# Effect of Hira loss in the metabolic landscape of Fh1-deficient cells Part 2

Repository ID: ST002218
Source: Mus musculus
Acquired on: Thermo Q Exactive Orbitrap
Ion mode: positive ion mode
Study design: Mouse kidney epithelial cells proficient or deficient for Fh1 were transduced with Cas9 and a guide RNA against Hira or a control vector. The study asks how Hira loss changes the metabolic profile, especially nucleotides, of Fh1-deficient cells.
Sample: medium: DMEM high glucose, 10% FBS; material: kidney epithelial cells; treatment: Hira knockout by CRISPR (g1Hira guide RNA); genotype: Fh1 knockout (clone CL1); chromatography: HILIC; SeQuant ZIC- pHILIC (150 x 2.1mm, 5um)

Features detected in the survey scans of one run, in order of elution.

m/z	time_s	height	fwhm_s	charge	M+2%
182.058	464	3.4e5	18	-	-
182.105	464	3.4e5	13	-	-
182.147	464	3.3e5	13	-	-
212.109	464	2.3e5	38	-	-
119.068	464	1.6e5	10	-	-
166.053	464	1.5e5	11	-	-
187.096	464	1.3e5	14	-	-
160.133	465	1.4e6	14	1	-
87.044	465	6.8e5	6	-	-
505.221	465	1.4e5	13	-	-
182.092	466	4.1e5	21	-	-
157.170	466	1.7e5	13	-	-
167.062	466	1.6e5	13	-	-
165.113	466	1.4e5	24	-	-
118.065	467	1.2e6	11	-	-
91.054	467	1.1e6	9	-	-
182.090	467	1.0e6	16	-	-
212.106	467	7.1e5	30	-	-
98.984	467	5.9e5	11	-	-
166.053	467	2.5e5	35	-	-
136.080	467	2.2e5	29	-	-
182.098	467	1.8e5	15	-	-
300.201	467	1.6e5	9	-	-
158.154	469	3.8e5	20	-	-
308.091	469	3.1e5	71	-	-
212.078	469	1.7e5	18	-	-
146.111	470	2.4e5	10	-	-
148.122	470	2.0e5	11	-	-
107.049	470	1.8e5	10	-	-
212.012	471	2.0e5	21	-	-
715.562	472	1.4e5	18	-	-
79.021	474	1.1e6	12	-	-
159.051	475	1.3e5	11	-	-
114.091	476	7.7e5	16	-	-
73.065	476	1.5e5	14	-	-
144.102	477	6.1e5	30	-	-
205.068	477	2.1e5	19	-	-
170.165	477	1.4e5	9	-	-
98.984	479	4.0e5	20	-	-
79.229	480	4.5e5	18	-	-
138.066	480	1.5e5	24	-	-
178.123	480	1.4e5	15	-	-
119.049	484	5.6e5	8	-	-
129.055	484	4.6e5	25	-	-
79.229	485	4.7e5	5	-	-
79.007	485	3.6e5	20	-	-
88.076	485	1.8e5	14	-	-
212.181	485	1.3e5	35	-	-
165.076	486	4.5e5	21	-	-
147.065	487	2.9e5	29	-	-
79.006	490	2.7e5	24	-	-
111.044	493	2.0e5	29	-	-
200.113	493	1.4e5	21	-	-
204.123	494	2.1e5	9	-	-
666.054	494	1.9e5	34	-	-
150.058	494	1.4e5	10	-	-
79.228	495	5.9e5	28	-	-
79.228	495	4.3e5	15	-	-
230.046	495	1.3e5	39	-	-
114.091	496	6.8e5	10	-	-
79.006	496	4.7e5	28	-	-
79.006	496	3.6e5	13	-	-
131.081	500	2.3e5	22	-	-
151.053	501	2.3e5	16	-	-
474.552	501	1.9e5	33	-	-
79.451	503	4.6e5	38	-	-
720.055	503	3.0e5	43	-	-
664.057	504	4.4e5	48	-	-
551.561	504	1.7e5	25	-	-
98.984	505	3.3e5	5	-	-
151.053	505	2.2e5	9	-	-
741.565	505	1.3e5	18	-	-
312.547	506	2.1e5	18	-	-
366.549	508	2.4e5	30	-	-
610.055	508	1.6e5	28	-	-
606.062	509	5.9e5	35	-	-
418.553	509	4.5e5	35	-	-
723.052	509	4.0e5	52	-	-
471.557	509	3.3e5	30	-	-
715.564	509	2.2e5	15	-	-
552.559	509	2.1e5	29	-	-
555.554	509	1.6e5	14	-	-
819.071	509	1.4e5	6	-	-
555.055	510	1.1e6	41	-	-
603.066	510	8.4e5	47	-	-
389.056	510	7.3e5	46	-	-
500.054	510	3.3e5	34	-	-
549.064	510	3.1e5	34	-	-
365.550	510	3.1e5	22	-	-
871.078	510	2.7e5	24	-	-
498.057	510	2.4e5	43	-	-
470.558	510	2.1e5	28	-	-
449.048	510	1.9e5	44	-	-
713.131	510	1.7e5	44	-	-
579.560	510	1.6e5	15	-	-
578.561	510	1.6e5	15	-	-
713.118	510	1.4e5	32	-	-
580.558	510	1.3e5	17	-	-
659.063	510	1.3e5	17	-	-
550.063	512	1.2e6	38	-	-
419.552	512	5.0e5	33	-	-
611.055	512	3.4e5	52	-	-
397.044	512	2.7e5	44	-	-
554.556	512	1.9e5	14	-	-
654.071	512	1.7e5	41	-	-
337.051	512	1.7e5	24	-	-
442.059	513	1.4e6	49	1	-
472.555	513	3.4e5	34	-	-
98.984	513	3.3e5	11	-	-
420.551	513	2.8e5	17	-	-
713.566	513	2.6e5	29	-	-
712.566	513	2.2e5	30	-	-
526.557	513	2.2e5	13	-	-
232.043	513	2.1e5	41	-	-
502.050	513	2.0e5	35	-	-
524.559	513	1.9e5	27	-	-
421.549	513	1.9e5	32	-	-
660.063	514	1.1e6	51	1	81
283.050	514	9.6e5	47	-	-
395.047	514	7.8e5	47	-	-
79.007	514	6.1e5	19	-	-
79.451	514	5.9e5	12	-	-
656.069	514	5.7e5	44	-	-
447.051	514	4.6e5	46	-	-
873.074	514	4.6e5	34	-	-
872.076	514	4.4e5	25	-	-
79.450	514	3.7e5	14	-	-
289.041	514	3.2e5	49	-	-
339.048	514	3.0e5	29	-	-
79.673	514	2.9e5	43	-	-
78.785	514	2.7e5	42	-	-
714.565	514	2.7e5	32	-	-
553.558	514	2.4e5	38	-	-
364.552	514	2.1e5	41	-	-
341.044	514	1.7e5	35	-	-
738.570	514	1.7e5	19	-	-
548.066	514	1.7e5	30	-	-
739.567	514	1.5e5	24	-	-
740.567	514	1.5e5	25	-	-
507.045	514	1.5e5	41	-	-
870.079	514	1.4e5	28	-	-
721.054	515	1.4e6	54	1	-
393.050	515	1.4e6	51	-	-
495.063	515	1.4e6	54	-	-
177.043	515	1.0e6	48	-	-
658.066	515	1.0e6	56	-	-
556.054	515	8.6e5	37	1	22
79.229	515	8.1e5	25	-	-
875.072	515	4.5e5	23	1	45
874.073	515	4.3e5	29	-	-
392.051	515	2.6e5	20	-	-
601.068	515	2.2e5	42	-	-
711.569	515	1.8e5	34	-	-
527.555	515	1.8e5	13	-	-
79.671	515	1.7e5	42	-	-
78.784	515	1.6e5	42	-	-
311.548	515	1.6e5	33	-	-
416.556	515	1.6e5	24	-	-
475.551	515	1.3e5	13	-	-
613.051	515	1.3e5	20	-	-
342.044	517	1.4e6	49	-	-
450.048	517	1.1e6	46	-	-
179.040	517	1.0e6	43	-	-
287.044	517	9.6e5	48	-	-
181.037	517	3.6e5	47	-	-
604.065	517	3.3e5	37	-	-
473.554	517	3.2e5	29	-	-
417.555	517	3.2e5	34	-	-
344.042	517	3.1e5	44	-	-
452.045	517	2.7e5	47	-	-
708.073	517	2.1e5	43	-	-
394.048	517	1.5e5	27	-	-
525.559	517	1.5e5	24	-	-
367.547	517	1.3e5	35	-	-
715.128	517	1.3e5	20	-	-
166.053	518	9.0e5	4	-	-
177.087	518	1.3e5	10	-	-
147.022	520	4.0e5	9	-	-
213.015	520	3.3e5	5	-	-
183.043	520	2.9e5	8	-	-
185.128	520	1.4e5	15	-	-
136.076	522	8.7e5	32	-	-
132.065	522	8.2e5	9	-	-
130.050	522	6.4e5	48	-	-
149.027	522	4.8e5	6	-	-
183.086	522	3.7e5	5	-	-
199.107	522	2.4e5	25	-	-
279.100	522	2.2e5	6	-	-
243.109	522	1.4e5	16	-	-
305.159	522	1.4e5	25	-	-
165.054	522	1.3e5	9	-	-
235.092	523	5.0e5	8	-	-
163.071	523	4.0e5	10	-	-
188.035	523	3.3e5	5	-	-
88.076	523	3.3e5	7	-	-
212.179	523	3.0e5	10	-	-
212.008	523	2.8e5	11	-	-
158.081	523	2.2e5	32	-	-
191.057	523	1.8e5	6	-	-
169.035	523	1.8e5	6	-	-
205.068	524	9.9e5	14	-	-
197.089	524	3.8e5	6	-	-
249.108	524	3.3e5	9	-	-
347.170	524	2.6e5	32	-	-
377.141	524	2.2e5	8	-	-
212.124	524	2.1e5	11	-	-
193.134	524	2.0e5	37	-	-
220.118	524	1.8e5	26	-	-
112.076	524	1.7e5	13	-	-
245.149	524	1.4e5	20	-	-
403.232	525	1.0e6	55	-	-
197.103	525	6.1e5	13	-	-
230.113	525	5.7e5	10	-	-
383.217	525	3.7e5	37	-	-
111.117	525	3.6e5	54	-	-
174.992	525	2.3e5	32	-	-
365.207	525	2.2e5	30	-	-
204.087	525	1.5e5	11	-	-
274.187	527	5.5e5	15	-	-
136.062	527	5.3e5	35	-	-
401.195	527	3.2e5	14	-	-
130.086	527	2.4e5	34	-	-
332.185	527	1.9e5	31	1	-
127.087	527	1.5e5	30	-	-
253.179	527	1.4e5	9	-	-
371.113	528	1.0e6	9	1	-
582.200	528	8.1e5	9	1	10
98.984	528	5.7e5	11	-	-
276.196	528	4.4e5	29	1	-
440.205	528	3.6e5	14	-	-
270.148	528	2.7e5	37	-	-
212.078	528	2.4e5	26	-	-
346.031	528	2.3e5	40	-	-
254.994	528	1.3e5	32	-	-
241.154	529	6.0e5	36	-	-
656.252	529	4.2e5	29	-	-
313.175	529	3.5e5	41	-	-
256.165	529	1.8e5	31	-	-
458.216	529	1.7e5	13	-	-
301.142	529	1.5e5	9	-	-
146.027	529	1.5e5	26	-	-
328.186	529	1.3e5	10	-	-
123.055	530	2.9e5	44	-	-
163.053	530	2.7e5	35	-	-
246.181	532	6.9e5	20	1	-
786.164	532	5.8e5	13	1	-
212.012	532	2.4e5	14	-	-
457.269	532	2.2e5	13	-	-
316.162	532	2.0e5	26	-	-
226.080	532	1.7e5	15	-	-
203.139	532	1.6e5	13	-	-
322.154	532	1.5e5	13	-	-
239.149	532	1.4e5	30	-	-
193.095	533	6.6e5	42	-	-
288.253	533	2.9e5	41	-	-
383.204	533	1.4e5	25	-	-
808.144	533	1.4e5	15	-	-
415.185	533	1.3e5	14	-	-
361.221	533	1.3e5	36	-	-
88.076	534	5.1e5	11	-	-
187.071	534	3.2e5	15	-	-
186.087	534	2.9e5	15	-	-
474.161	534	2.3e5	22	-	-
657.254	534	1.6e5	12	-	-
204.098	535	1.2e6	14	-	-
404.236	535	2.5e5	35	-	-
461.138	535	1.8e5	24	-	-
315.158	537	1.3e6	27	-	-
263.073	537	7.4e5	24	-	-
298.096	537	4.9e5	47	-	-
342.202	537	4.4e5	20	-	-
212.128	537	3.0e5	16	-	-
270.119	537	2.5e5	12	-	-
125.107	537	1.6e5	7	-	-
189.100	537	1.3e5	11	-	-
519.178	537	1.3e5	11	-	-
307.026	537	1.3e5	17	-	-
269.039	538	1.3e6	10	1	-
98.984	538	7.0e5	11	-	-
480.127	538	6.7e5	10	1	-
171.076	538	5.5e5	20	-	-
141.113	538	5.4e5	56	-	-
447.159	538	2.9e5	25	-	-
292.035	538	2.6e5	25	-	-
305.251	538	2.3e5	51	-	-
212.112	538	2.2e5	30	-	-
445.196	538	2.2e5	10	-	-
100.112	538	2.0e5	29	-	-
252.048	538	1.8e5	26	-	-
234.108	539	1.2e6	24	1	6
212.075	539	1.8e5	6	-	-
126.091	539	1.8e5	36	-	-
379.136	539	1.6e5	14	-	-
102.128	540	1.2e6	36	-	-
382.200	540	7.2e5	26	-	-
148.097	540	6.6e5	7	-	-
400.244	540	6.5e5	55	1	-
257.149	540	4.0e5	34	-	-
170.092	540	2.4e5	34	-	-
506.295	540	1.9e5	22	1	-
86.096	540	1.7e5	27	-	-
486.280	540	1.6e5	26	-	-
89.071	540	1.6e5	20	-	-
165.055	540	1.5e5	21	-	-
198.097	540	1.5e5	17	-	-
84.064	540	1.4e5	51	-	-
172.110	540	1.4e5	29	-	-
279.118	540	1.3e5	15	-	-
445.666	540	1.3e5	17	-	-
256.093	542	1.4e6	10	1	-
134.081	542	1.4e6	16	-	-
86.060	542	1.0e6	30	-	-
88.076	542	6.7e5	7	-	-
129.066	542	6.3e5	19	-	-
191.110	542	4.4e5	39	-	-
111.066	542	3.6e5	42	-	-
116.071	542	3.3e5	51	-	-
386.146	542	2.5e5	14	-	-
122.081	542	2.2e5	39	-	-
467.180	542	1.8e5	11	-	-
99.055	542	1.7e5	32	-	-
172.097	542	1.5e5	27	-	-
138.066	542	1.4e5	27	-	-
139.050	542	1.4e5	31	-	-
199.623	542	1.4e5	12	-	-
427.154	542	1.3e5	21	-	-
375.224	543	3.7e5	12	-	-
406.132	543	2.3e5	21	-	-
186.124	543	2.1e5	36	-	-
234.089	543	2.0e5	10	-	-
101.071	543	1.8e5	31	-	-
297.117	543	1.3e5	11	-	-
446.168	544	4.9e5	27	-	-
332.999	544	2.9e5	51	-	-
472.240	544	2.7e5	19	-	-
344.091	545	6.4e5	11	-	-
596.216	545	5.9e5	12	1	-
405.200	545	2.3e5	25	-	-
237.076	545	1.5e5	21	-	-
392.192	545	1.5e5	9	-	-
240.170	545	1.4e5	11	-	-
288.225	545	1.4e5	9	-	-
79.021	547	1.2e6	70	-	-
216.066	547	7.3e5	25	-	-
88.076	547	6.0e5	6	-	-
339.621	547	5.1e5	21	-	-
257.124	547	3.0e5	14	-	-
369.152	547	2.4e5	22	-	-
150.058	547	2.0e5	29	-	-
88.112	547	2.0e5	55	-	-
422.126	547	1.4e5	12	-	-
385.128	548	9.8e5	15	1	-
146.081	548	5.4e5	19	-	-
230.122	548	3.2e5	27	-	-
190.082	548	2.0e5	17	-	-
208.162	548	1.7e5	38	-	-
189.123	548	1.6e5	9	-	-
264.108	548	1.6e5	9	-	-
196.073	548	1.5e5	10	-	-
399.600	548	1.5e5	17	-	-
213.122	548	1.5e5	34	-	-
602.189	549	5.6e5	31	1	-
424.186	549	3.5e5	34	-	-
157.170	549	3.3e5	36	-	-
168.069	549	2.1e5	40	-	-
235.154	549	1.7e5	50	-	-
601.193	549	1.7e5	22	-	-
202.180	549	1.4e5	9	-	-
521.336	549	1.4e5	9	-	-
268.104	549	1.4e5	9	-	-
148.097	550	1.4e6	12	1	-
106.086	550	1.4e6	21	-	-
275.103	550	1.0e6	27	-	-
193.082	550	9.6e5	15	-	-
74.096	550	3.8e5	55	-	-
149.023	550	3.7e5	40	-	-
162.076	550	3.2e5	36	-	-
259.092	550	3.0e5	9	-	-
404.169	550	2.7e5	12	-	-
221.063	550	1.9e5	21	-	-
215.064	550	1.8e5	10	-	-
147.080	550	1.6e5	14	-	-
224.128	550	1.5e5	9	-	-
84.044	552	4.7e5	5	-	-
212.181	552	2.6e5	9	-	-
286.139	552	2.6e5	24	-	-
212.060	552	2.4e5	5	-	-
246.133	552	2.1e5	35	-	-
112.087	552	1.9e5	27	-	-
187.108	552	1.4e5	9	-	-
340.122	552	1.3e5	19	-	-
503.278	552	1.3e5	10	-	-
194.117	553	1.3e6	52	-	-
215.094	553	6.5e5	49	-	-
120.079	553	4.1e5	5	-	-
120.103	553	2.9e5	7	-	-
383.115	553	2.0e5	14	-	-
414.140	553	1.6e5	27	-	-
212.071	553	1.6e5	34	-	-
172.133	553	1.5e5	25	-	-
